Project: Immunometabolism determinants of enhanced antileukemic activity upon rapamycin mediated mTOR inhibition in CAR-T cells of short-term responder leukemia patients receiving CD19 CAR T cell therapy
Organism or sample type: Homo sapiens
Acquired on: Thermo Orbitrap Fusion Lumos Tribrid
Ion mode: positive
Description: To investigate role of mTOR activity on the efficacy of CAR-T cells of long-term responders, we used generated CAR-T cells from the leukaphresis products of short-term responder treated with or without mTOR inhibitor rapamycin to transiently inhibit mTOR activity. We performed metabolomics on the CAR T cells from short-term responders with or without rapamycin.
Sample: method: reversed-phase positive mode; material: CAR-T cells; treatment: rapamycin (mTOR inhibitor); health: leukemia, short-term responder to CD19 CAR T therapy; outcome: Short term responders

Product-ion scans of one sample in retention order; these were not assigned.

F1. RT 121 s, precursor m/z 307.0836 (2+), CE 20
Ion m/z  Intensity
76.0391  16
84.0442  33
130.0496  100
177.0326  10
231.0433  18
235.0204  8
243.0432  11
257.0764  7
269.5671  7
275.5669  20
298.5699  18
307.0832  10
355.0734  42
409.0837  7

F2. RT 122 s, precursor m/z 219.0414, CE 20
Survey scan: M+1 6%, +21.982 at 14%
Ion m/z  Intensity
45.0413  11
47.0756  12
80.9382  10
84.0442  32
95.0491  13
101.9896  11
141.0007  15
177.9559  21
200.9719  17
219.0414  100

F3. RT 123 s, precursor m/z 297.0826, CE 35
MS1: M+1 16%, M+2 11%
Ion m/z  Intensity
47.0642  7
73.0466  82
82.9370  7
83.0847  7
89.0229  7
91.0572  71
126.9032  7
225.0425  22
250.7976  8
265.0191  16
266.9988  29
281.0511  53
283.0303  100

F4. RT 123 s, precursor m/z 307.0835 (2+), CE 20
Ion m/z  Intensity
76.0392  15
84.0443  34
130.0497  100
177.0327  10
179.0484  7
231.0433  20
235.0204  9
243.0432  12
257.0766  7
275.5670  15
298.5699  12
307.0831  8
355.0735  40
356.0762  7

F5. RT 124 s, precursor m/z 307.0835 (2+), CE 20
Ion m/z  Intensity
76.0391  17
84.0442  39
130.0497  100
131.0531  21
177.0328  8
179.0485  10
231.0436  15
276.0688  17
299.0718  12
299.5703  9
309.0941  10
355.0739  19
356.0766  19
357.0704  16

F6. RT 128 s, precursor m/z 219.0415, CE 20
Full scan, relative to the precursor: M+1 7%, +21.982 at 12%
Ion m/z  Intensity
73.0282  30
86.0963  38
99.0435  20
107.0557  22
136.9311  24
141.9585  26
154.9417  43
171.2082  20
172.9518  34
203.7707  20
219.0411  100

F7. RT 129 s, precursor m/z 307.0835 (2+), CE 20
Ion m/z  Intensity
76.0393  15
84.0444  31
130.0499  100
177.0329  10
231.0435  20
235.0206  10
243.0434  12
257.0767  7
267.0540  7
275.5672  19
298.5701  15
307.0834  12
355.0737  44
409.0844  8

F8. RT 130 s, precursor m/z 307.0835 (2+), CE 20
Ion m/z  Intensity
76.0392  17
84.0443  36
130.0498  100
177.0329  11
231.0435  21
235.0207  10
243.0434  12
257.0767  7
275.5673  15
298.5702  13
307.0834  9
355.0739  40
356.0764  7
409.0847  8

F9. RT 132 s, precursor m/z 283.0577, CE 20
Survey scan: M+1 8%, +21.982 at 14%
Ion m/z  Intensity
161.0058  41
179.0164  100
196.9325  5
197.0270  37

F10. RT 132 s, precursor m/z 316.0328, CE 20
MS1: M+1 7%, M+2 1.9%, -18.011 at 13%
Ion m/z  Intensity
148.9848  30
149.9911  11
176.9781  6
193.9809  37
194.9884  4
211.9915  100
256.9445  4
274.9556  6

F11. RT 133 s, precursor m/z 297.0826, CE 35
Ion m/z  Intensity
73.0466  75
91.0571  100
112.8495  8
151.0081  8
191.9861  8
225.0427  19
237.1633  10
265.0188  21
266.9989  31
269.2709  8
276.1799  7
281.0511  45
283.0302  78

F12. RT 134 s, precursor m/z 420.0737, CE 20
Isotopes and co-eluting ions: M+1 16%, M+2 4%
Ion m/z  Intensity
193.9808  24
210.9850  6
211.9913  100
297.0159  6
298.0221  37
299.0296  4
316.0325  67
334.0429  10

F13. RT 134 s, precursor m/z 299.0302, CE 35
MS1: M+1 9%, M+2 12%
Ion m/z  Intensity
73.0466  26
90.9475  37
91.0571  30
146.9706  80
147.9769  94
150.9988  34
164.9811  43
165.9873  51
175.9718  50
176.9782  100
193.9823  28
194.9884  79
281.0510  29
283.0303  34

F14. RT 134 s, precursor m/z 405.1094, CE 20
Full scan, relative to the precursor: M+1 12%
Ion m/z  Intensity
97.0281  32
161.0059  6
179.0164  10
265.0473  6
282.9630  13
283.0575  100
284.0607  5
301.0681  9

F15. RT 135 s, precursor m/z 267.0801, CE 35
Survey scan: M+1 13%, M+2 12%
Ion m/z  Intensity
45.0333  83
73.0283  77
114.0551  66
123.0805  100
134.0375  73
136.0611  62
149.9393  57
181.0498  74

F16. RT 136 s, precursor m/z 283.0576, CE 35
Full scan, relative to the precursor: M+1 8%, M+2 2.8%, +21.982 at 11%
Ion m/z  Intensity
56.9646  27
57.0302  8
58.0365  10
132.0046  10
159.9995  17
161.0055  33
177.0039  8
178.0098  38
179.0163  100
196.0201  11
196.9319  16
197.0267  23
237.9656  7
253.9624  8

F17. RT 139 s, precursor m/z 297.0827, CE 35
Ion m/z  Intensity
51.0470  8
73.0466  84
75.0258  10
91.0572  93
169.2021  9
187.1780  8
207.8117  9
225.0423  23
265.0190  14
266.9989  23
281.0510  64
283.0304  100

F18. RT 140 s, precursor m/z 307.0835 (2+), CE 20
Ion m/z  Intensity
76.0391  13
84.0442  30
130.0497  100
177.0327  11
231.0433  21
235.0204  12
243.0434  14
257.0766  9
267.0539  8
269.5671  9
275.5670  18
298.5699  16
307.0834  11
355.0735  48

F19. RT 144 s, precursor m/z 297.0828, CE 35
Ion m/z  Intensity
73.0466  84
91.0572  97
193.7895  9
225.0426  17
236.2769  11
265.0198  21
266.9988  25
277.1438  8
281.0508  52
283.0304  100

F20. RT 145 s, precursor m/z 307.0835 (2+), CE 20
Ion m/z  Intensity
76.0391  12
84.0442  32
130.0497  100
177.0325  10
231.0433  19
235.0204  8
242.5618  7
243.0434  13
269.5671  9
275.5670  16
298.5702  13
307.0835  10
355.0738  41
409.0844  8

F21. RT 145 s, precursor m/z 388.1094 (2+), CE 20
Ion m/z  Intensity
130.0497  46
149.0447  27
149.6100  26
223.0636  94
281.5667  22
297.0827  21
299.0618  31
305.5782  35
346.0884  100
355.0724  35
361.0934  21
370.0988  94
370.6001  23
379.1042  98

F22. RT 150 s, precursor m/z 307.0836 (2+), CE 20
Ion m/z  Intensity
76.0392  16
84.0442  35
130.0496  100
149.6041  10
149.6140  15
149.6241  9
177.0327  7
231.0435  19
235.0204  9
243.0434  14
257.0768  8
275.5673  21
298.5699  15
355.0739  49

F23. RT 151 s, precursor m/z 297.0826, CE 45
Ion m/z  Intensity
51.9273  5
63.9191  5
73.0466  92
75.0436  8
91.0572  100
118.1062  5
126.9531  5
192.9313  6
205.1613  5
265.0189  8
266.9990  31
268.9965  13
283.0303  56
285.0283  12

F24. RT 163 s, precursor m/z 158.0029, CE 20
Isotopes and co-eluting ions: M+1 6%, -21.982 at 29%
Ion m/z  Intensity
55.9342  18
78.9969  22
95.9732  13
96.9608  13
97.0074  16
106.9917  100
111.9681  83
114.9712  26
116.9662  8
125.0023  39
129.9787  8
135.9452  7
139.9628  7
139.9820  9

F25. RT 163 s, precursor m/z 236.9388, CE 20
Ion m/z  Intensity
55.9344  31
60.9842  19
89.8826  17
169.9326  76
213.9224  100
213.9404  31

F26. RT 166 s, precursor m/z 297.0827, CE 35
Ion m/z  Intensity
59.9259  7
73.0466  89
91.0572  99
96.8843  9
225.0428  30
265.0192  23
266.9986  27
281.0508  57
283.0304  100

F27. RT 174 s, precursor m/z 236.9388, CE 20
Ion m/z  Intensity
55.9341  19
56.9334  16
74.9931  17
92.9340  19
104.8801  15
121.9375  17
134.0556  16
169.9325  56
213.9223  100

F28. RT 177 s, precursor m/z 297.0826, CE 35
Ion m/z  Intensity
73.0466  87
81.9560  7
91.0572  100
176.0710  8
225.0429  18
265.0202  21
266.9993  25
281.0506  60
283.0300  89
286.7244  7

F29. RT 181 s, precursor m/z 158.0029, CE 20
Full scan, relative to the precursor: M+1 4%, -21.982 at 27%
Ion m/z  Intensity
54.9468  5
55.9342  20
70.9417  5
78.9969  18
95.0852  9
95.9731  12
96.9608  11
97.0074  18
106.9917  84
111.9681  100
114.9713  20
125.0023  36
129.9788  6
139.9819  7

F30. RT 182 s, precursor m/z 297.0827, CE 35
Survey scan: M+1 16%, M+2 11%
Ion m/z  Intensity
73.0466  100
78.0049  7
91.0572  98
117.1465  8
146.8389  7
155.1218  7
180.8089  7
225.0428  22
233.1772  8
265.0200  27
266.9990  20
281.0508  49
283.0302  95
285.0768  7

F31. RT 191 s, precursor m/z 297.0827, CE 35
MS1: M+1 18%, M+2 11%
Ion m/z  Intensity
73.0466  86
76.0488  6
91.0571  100
111.8701  8
117.1067  7
117.8715  6
189.7833  8
225.0428  18
265.0195  23
266.9990  30
281.0510  44
283.0302  89

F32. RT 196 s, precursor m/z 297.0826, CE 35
Ion m/z  Intensity
69.0695  8
73.0466  90
75.0254  6
84.9921  6
91.0571  100
100.9426  6
112.9256  7
225.0435  21
248.7634  6
264.0589  7
265.0200  24
266.9991  27
281.0509  47
283.0299  88

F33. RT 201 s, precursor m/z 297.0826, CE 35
Ion m/z  Intensity
73.0466  100
91.0572  100
154.9607  6
173.2043  7
225.0428  25
229.0012  7
248.2875  6
265.0190  19
266.9990  26
281.0510  51
283.0302  92

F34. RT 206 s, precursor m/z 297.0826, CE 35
Ion m/z  Intensity
60.9367  7
64.0713  8
71.9671  6
73.0466  84
91.0571  92
145.0777  7
145.9680  6
175.0039  7
189.0701  7
225.0428  22
265.0199  24
266.9987  21
281.0511  50
283.0302  100

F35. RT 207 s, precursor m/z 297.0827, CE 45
Ion m/z  Intensity
68.0222  6
73.0466  100
75.0762  7
91.0571  98
92.0570  6
93.0538  7
100.8511  6
244.7699  5
265.0188  12
266.9989  36
268.9958  8
281.0510  8
283.0302  59
285.0270  10

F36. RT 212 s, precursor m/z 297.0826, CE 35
Ion m/z  Intensity
63.0468  6
73.0466  89
91.0571  96
105.0757  7
131.1166  7
148.0275  8
157.9261  5
225.0428  24
265.0194  29
266.9985  24
281.0505  43
283.0299  100
293.0305  7

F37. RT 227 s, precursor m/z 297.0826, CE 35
Ion m/z  Intensity
55.0542  7
73.0466  89
91.0572  93
99.0780  6
209.8418  6
224.0968  5
225.0427  26
242.8930  7
265.0191  20
266.9988  29
281.0509  50
283.0303  100

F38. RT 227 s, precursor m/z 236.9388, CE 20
Ion m/z  Intensity
46.0005  16
52.9706  18
55.9343  23
94.0769  19
132.9379  16
169.9324  77
213.9223  100

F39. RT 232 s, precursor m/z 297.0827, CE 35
Ion m/z  Intensity
52.0059  7
69.0698  9
73.0466  89
79.8780  6
91.0572  84
167.8384  6
205.9777  6
225.0435  18
248.1633  6
265.0187  18
266.9989  24
281.0510  50
283.0301  100

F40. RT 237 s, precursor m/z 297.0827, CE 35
Ion m/z  Intensity
62.0644  6
73.0466  82
91.0571  100
116.8677  5
132.8756  6
134.1395  6
156.9914  6
225.0427  16
228.9996  6
265.0199  22
266.9987  21
279.8087  6
281.0509  47
283.0301  83

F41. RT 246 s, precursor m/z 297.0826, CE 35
Ion m/z  Intensity
51.9201  5
55.0541  5
73.0466  87
91.0571  93
95.8815  5
182.0089  5
225.0430  18
227.0217  6
265.0050  6
265.0195  25
266.9987  26
281.0508  40
283.0301  100
284.0306  7

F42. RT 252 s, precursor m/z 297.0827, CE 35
Ion m/z  Intensity
66.9889  6
69.8985  6
73.0466  81
91.0572  95
225.0429  27
265.0195  20
266.9990  23
281.0508  63
282.0529  6
283.0303  100
284.0313  7

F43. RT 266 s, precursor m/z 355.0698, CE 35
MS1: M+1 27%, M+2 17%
Ion m/z  Intensity
73.0466  88
74.0462  16
74.0500  9
91.0572  100
92.0567  16
92.0605  12
93.0540  6
285.0094  12
286.0098  26
287.0067  7

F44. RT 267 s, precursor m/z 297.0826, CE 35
Ion m/z  Intensity
69.0697  6
73.0466  100
91.0571  95
93.0365  6
153.9223  6
225.0429  26
229.0000  5
260.8762  6
265.0197  25
266.9988  32
281.0510  63
282.0499  5
283.0302  96
284.0308  6

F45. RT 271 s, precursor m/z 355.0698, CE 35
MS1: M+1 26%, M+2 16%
Ion m/z  Intensity
73.0466  91
74.0461  15
74.0499  8
91.0572  100
92.0567  18
92.0604  11
93.0540  4
269.9779  4
285.0094  10
286.0097  23
287.0068  8

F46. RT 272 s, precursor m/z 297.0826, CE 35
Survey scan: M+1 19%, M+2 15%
Ion m/z  Intensity
55.0540  5
58.0827  5
73.0466  93
75.0259  10
91.0572  100
127.8622  5
129.8273  5
225.0428  26
229.0010  6
265.0199  32
266.9987  26
281.0508  67
283.0303  94
284.0307  8

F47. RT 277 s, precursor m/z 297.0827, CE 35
Ion m/z  Intensity
58.9018  5
73.0466  90
91.0572  99
225.0426  29
248.2301  5
265.0197  20
266.9990  35
281.0509  45
283.0303  100

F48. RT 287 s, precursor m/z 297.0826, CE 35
Ion m/z  Intensity
73.0466  81
91.0572  92
172.9601  4
184.1724  5
225.0427  20
231.8352  5
265.0196  16
266.9987  30
281.0507  56
283.0301  100

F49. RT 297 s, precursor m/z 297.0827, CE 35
Ion m/z  Intensity
73.0466  80
91.0572  83
102.0461  4
225.0428  23
265.0197  16
266.9992  25
281.0509  41
283.0303  100
284.0312  5

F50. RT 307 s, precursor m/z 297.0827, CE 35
Ion m/z  Intensity
73.0466  90
91.0572  100
225.0429  18
229.0023  5
265.0195  31
266.9989  31
281.0509  43
283.0302  86

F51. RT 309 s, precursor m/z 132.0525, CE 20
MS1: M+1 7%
Ion m/z  Intensity
72.9369  15
90.9475  7
104.0574  100
113.9634  12

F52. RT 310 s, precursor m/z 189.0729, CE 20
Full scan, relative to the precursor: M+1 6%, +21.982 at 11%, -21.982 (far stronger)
Ion m/z  Intensity
43.0177  68
116.9665  33
121.9726  83
161.9515  36
181.1359  33
189.0715  100

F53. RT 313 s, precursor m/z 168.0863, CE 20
Ion m/z  Intensity
121.0840  14
122.0873  100

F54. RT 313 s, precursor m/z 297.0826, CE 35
Ion m/z  Intensity
73.0466  89
91.0572  97
145.8977  4
176.1812  5
208.9171  4
225.0427  23
255.7933  5
259.0181  5
265.0199  19
266.9989  30
281.0509  43
283.0302  100

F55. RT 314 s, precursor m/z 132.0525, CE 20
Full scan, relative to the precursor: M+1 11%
Ion m/z  Intensity
72.9369  4
104.0574  100

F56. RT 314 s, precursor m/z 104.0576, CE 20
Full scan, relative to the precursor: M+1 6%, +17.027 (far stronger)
Ion m/z  Intensity
77.0384  2
78.0417  3
95.0489  4
96.0523  7
104.0574  100

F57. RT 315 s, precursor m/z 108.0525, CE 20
Ion m/z  Intensity
79.0540  100
108.0523  12

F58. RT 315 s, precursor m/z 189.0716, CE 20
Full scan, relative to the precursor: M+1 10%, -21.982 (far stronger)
Ion m/z  Intensity
70.1037  6
121.9725  11
123.1259  6
157.0750  6
189.0712  100

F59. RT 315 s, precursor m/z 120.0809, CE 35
Ion m/z  Intensity
77.0384  9
91.0540  18
93.0695  16
95.0489  7
103.0539  100
107.0113  4
120.0805  42

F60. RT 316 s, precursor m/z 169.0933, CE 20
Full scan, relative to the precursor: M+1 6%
Ion m/z  Intensity
57.0140  8
59.8929  8
101.0431  8
121.0839  100
122.0874  12
123.0905  44

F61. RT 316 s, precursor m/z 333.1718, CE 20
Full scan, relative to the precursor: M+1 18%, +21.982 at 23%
Ion m/z  Intensity
121.0840  33
167.0895  100

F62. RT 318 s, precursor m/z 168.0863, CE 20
Ion m/z  Intensity
121.0839  16
122.0873  100
133.0556  4

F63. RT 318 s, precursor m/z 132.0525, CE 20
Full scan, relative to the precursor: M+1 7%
Ion m/z  Intensity
104.0574  100

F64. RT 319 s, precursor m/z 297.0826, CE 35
Ion m/z  Intensity
73.0466  100
77.0302  5
91.0067  4
91.0572  90
114.8763  4
225.0428  25
265.0199  19
266.9989  32
281.0507  43
283.0303  92

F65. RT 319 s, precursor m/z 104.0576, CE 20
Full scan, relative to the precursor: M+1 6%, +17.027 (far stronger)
Ion m/z  Intensity
77.0384  2
78.0417  2
95.0490  5
96.0523  8
104.0574  100

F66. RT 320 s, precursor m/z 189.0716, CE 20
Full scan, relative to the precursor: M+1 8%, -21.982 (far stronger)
Ion m/z  Intensity
44.9244  9
54.9625  9
57.9457  9
65.0200  10
74.9844  10
95.9889  8
103.9619  12
106.0851  9
116.9660  10
121.9726  26
189.0714  100

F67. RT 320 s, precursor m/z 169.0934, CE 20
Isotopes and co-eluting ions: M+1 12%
Ion m/z  Intensity
109.0647  16
121.0839  100
122.0874  18
123.0906  34

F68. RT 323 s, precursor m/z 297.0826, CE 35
Ion m/z  Intensity
58.9136  4
73.0465  78
90.0203  6
91.0571  92
93.0363  5
221.9069  4
225.0428  24
265.0192  19
266.9988  24
281.0508  46
282.0504  5
283.0301  100

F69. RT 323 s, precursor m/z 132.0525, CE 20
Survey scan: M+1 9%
Ion m/z  Intensity
72.9369  19
86.0599  4
90.9475  11
104.0574  100
113.9634  16

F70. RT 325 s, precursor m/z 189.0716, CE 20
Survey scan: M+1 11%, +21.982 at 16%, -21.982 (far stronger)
Ion m/z  Intensity
70.0582  28
121.9723  100
130.8854  35
189.0711  49

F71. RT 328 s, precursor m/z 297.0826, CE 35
Ion m/z  Intensity
73.0466  82
91.0572  94
97.9070  4
146.0586  5
215.0130  4
225.0428  23
229.0003  5
247.9178  4
265.0194  21
266.9990  38
281.0508  49
282.1815  4
283.0302  100
284.0310  4

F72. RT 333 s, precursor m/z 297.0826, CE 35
Ion m/z  Intensity
73.0466  88
75.0257  6
91.0571  100
128.9718  4
138.8314  5
142.8577  4
225.0427  20
243.7778  5
265.0195  19
266.9990  30
281.0508  57
283.0301  95
284.0302  7

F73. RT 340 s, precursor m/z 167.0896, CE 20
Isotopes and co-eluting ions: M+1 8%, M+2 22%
Ion m/z  Intensity
84.9595  18
121.0839  100
149.0446  4

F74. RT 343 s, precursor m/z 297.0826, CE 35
Ion m/z  Intensity
55.0776  5
69.0696  5
73.0466  89
91.0572  100
93.0361  5
137.8549  5
225.0427  30
265.0196  20
266.9988  31
272.9002  5
281.0510  60
283.0302  100

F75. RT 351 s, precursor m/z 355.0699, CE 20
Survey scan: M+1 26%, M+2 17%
Ion m/z  Intensity
73.0465  100
74.0461  14
74.0498  13
75.0433  5
91.0570  98
92.0566  24
92.0602  10
93.0361  5
93.0538  5
268.9785  7
269.9771  9
285.0090  28
286.0096  52
287.0067  14

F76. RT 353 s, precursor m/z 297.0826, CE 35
Ion m/z  Intensity
69.8846  4
73.0465  81
83.0014  4
91.0571  100
190.0703  5
225.0426  21
265.0194  19
266.9988  27
281.0509  55
282.0514  7
283.0301  98
284.0316  5

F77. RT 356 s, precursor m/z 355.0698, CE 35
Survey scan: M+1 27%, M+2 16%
Ion m/z  Intensity
73.0466  87
74.0462  15
74.0499  8
75.0434  5
91.0571  100
92.0567  17
92.0605  9
93.0540  6
285.0095  11
286.0098  25
287.0072  7

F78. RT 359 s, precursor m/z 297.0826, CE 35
Ion m/z  Intensity
69.9948  5
73.0468  80
80.9076  5
91.0574  94
96.9296  5
96.9360  5
154.9678  6
199.8381  5
221.1789  5
225.0430  27
265.0203  22
266.9995  28
281.0513  60
283.0307  100

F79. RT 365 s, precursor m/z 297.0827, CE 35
Ion m/z  Intensity
56.0398  4
73.0466  91
91.0572  94
225.0427  26
229.0008  7
265.0202  18
266.9989  25
281.0508  43
282.0518  5
283.0302  100

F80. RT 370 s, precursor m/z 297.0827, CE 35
Ion m/z  Intensity
73.0465  85
75.0258  5
78.9131  4
84.1085  5
91.0571  93
208.8760  4
225.0430  19
265.0193  20
266.9986  27
281.0508  55
283.0302  100
284.0305  7

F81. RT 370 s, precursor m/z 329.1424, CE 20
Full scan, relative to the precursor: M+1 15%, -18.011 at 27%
Ion m/z  Intensity
98.9839  100
167.0895  4
174.9919  25
176.9890  11
265.1256  5
293.1211  14
311.1317  9

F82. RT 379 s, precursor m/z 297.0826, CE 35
Ion m/z  Intensity
73.0468  78
91.0574  85
109.1010  4
225.0432  19
265.0200  17
266.9994  28
281.0511  46
283.0308  100
284.0297  8

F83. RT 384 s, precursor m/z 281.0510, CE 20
Ion m/z  Intensity
57.8960  17
73.1625  17
75.1499  18
94.4275  18
105.0219  18
118.4538  19
149.5770  16
149.5957  39
149.6042  77
149.6144  100
149.6242  73
149.6331  46
178.2901  23
186.0750  17

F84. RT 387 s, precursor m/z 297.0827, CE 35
Ion m/z  Intensity
73.0466  94
91.0571  97
95.8748  5
159.0249  4
225.0424  25
225.8922  5
265.0194  25
266.9986  22
281.0508  47
283.0301  100

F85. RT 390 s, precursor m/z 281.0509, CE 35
Ion m/z  Intensity
63.9347  19
87.3058  19
94.2730  21
123.0795  19
143.4417  21
149.5902  28
149.5996  73
149.6089  100
149.6194  90
149.6282  43
149.6373  25
149.6466  23
214.5696  20
224.7001  20

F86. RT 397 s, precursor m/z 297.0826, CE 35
Ion m/z  Intensity
57.0696  4
73.0465  89
91.0571  96
91.9778  5
225.0427  20
265.0192  25
266.9987  27
281.0510  51
283.0301  100
284.0300  5

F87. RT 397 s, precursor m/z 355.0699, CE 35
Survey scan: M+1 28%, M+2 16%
Ion m/z  Intensity
73.0466  92
74.0462  13
74.0499  8
75.0435  4
91.0571  100
92.0567  17
92.0605  11
93.0540  5
285.0094  12
286.0096  23
287.0067  5

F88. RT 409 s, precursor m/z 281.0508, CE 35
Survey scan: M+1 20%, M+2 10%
Ion m/z  Intensity
51.2080  45
53.6053  48
62.1754  55
70.8354  50
72.8470  47
81.6093  55
82.5770  48
92.3186  45
149.5995  79
149.6125  100
151.1377  49
160.4881  46
178.2854  51
184.5096  51

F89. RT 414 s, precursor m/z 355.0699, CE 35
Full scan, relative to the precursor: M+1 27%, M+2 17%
Ion m/z  Intensity
73.0466  88
74.0461  13
74.0499  9
91.0571  100
92.0567  16
92.0605  10
93.0541  4
285.0094  12
286.0096  23
287.0062  5

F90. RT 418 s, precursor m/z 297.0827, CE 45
Ion m/z  Intensity
73.0466  97
75.0434  4
91.0571  100
92.0569  5
93.0540  10
225.0429  8
265.0196  8
266.9990  34
268.9959  10
281.0516  10
283.0300  43
285.0276  9

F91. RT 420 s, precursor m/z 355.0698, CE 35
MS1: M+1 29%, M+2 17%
Ion m/z  Intensity
73.0466  83
74.0462  13
74.0499  6
91.0572  100
92.0567  18
92.0605  11
285.0094  11
286.0099  21
287.0068  7
